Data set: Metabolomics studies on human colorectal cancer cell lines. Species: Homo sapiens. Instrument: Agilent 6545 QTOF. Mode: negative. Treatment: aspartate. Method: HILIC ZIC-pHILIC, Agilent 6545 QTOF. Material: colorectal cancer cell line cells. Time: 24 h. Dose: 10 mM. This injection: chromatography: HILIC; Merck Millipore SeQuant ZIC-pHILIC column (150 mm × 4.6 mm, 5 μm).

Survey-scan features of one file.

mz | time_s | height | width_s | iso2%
337.223 | 209 | 2.3e3 | 3 | -
327.253 | 210 | 9.6e3 | 34 | -
194.988 | 210 | 9.3e3 | 84 | -
284.287 | 210 | 6.9e3 | 33 | -
799.644 | 210 | 4.0e3 | 35 | -
825.660 | 210 | 3.4e3 | 41 | -
388.176 | 211 | 6.2e3 | 12 | -
361.280 | 211 | 6.2e3 | 42 | -
781.565 | 211 | 5.1e3 | 57 | -
279.232 | 211 | 4.6e3 | 39 | -
860.629 | 211 | 4.4e3 | 8 | -
269.247 | 211 | 3.2e3 | 30 | -
277.165 | 211 | 3.2e3 | 16 | -
509.286 | 211 | 3.0e3 | 29 | -
474.308 | 211 | 1.1e4 | 3 | -
328.234 | 211 | 7.4e3 | 39 | -
277.144 | 211 | 6.6e3 | 26 | -
715.505 | 211 | 6.3e3 | 7 | -
315.157 | 211 | 4.8e3 | 20 | -
600.502 | 211 | 4.6e3 | 53 | -
227.201 | 211 | 4.3e3 | 26 | -
299.258 | 211 | 3.2e3 | 28 | -
241.215 | 211 | 2.9e3 | 7 | -
280.162 | 211 | 2.5e3 | 19 | -
606.611 | 211 | 2.5e3 | 14 | -
709.606 | 211 | 2.3e3 | 21 | -
353.204 | 212 | 6.5e3 | 43 | -
296.157 | 212 | 4.1e3 | 22 | -
737.520 | 212 | 3.3e3 | 33 | -
251.163 | 212 | 2.9e3 | 9 | -
121.029 | 212 | 2.7e3 | 12 | -
337.204 | 213 | 4.9e3 | 21 | -
389.157 | 213 | 4.1e3 | 40 | -
207.139 | 213 | 3.5e3 | 31 | -
712.484 | 213 | 3.5e3 | 4 | -
304.235 | 213 | 3.0e3 | 16 | -
864.684 | 213 | 2.7e3 | 14 | -
222.158 | 213 | 2.6e3 | 9 | -
671.493 | 213 | 2.6e3 | 8 | -
759.537 | 213 | 2.3e3 | 6 | -
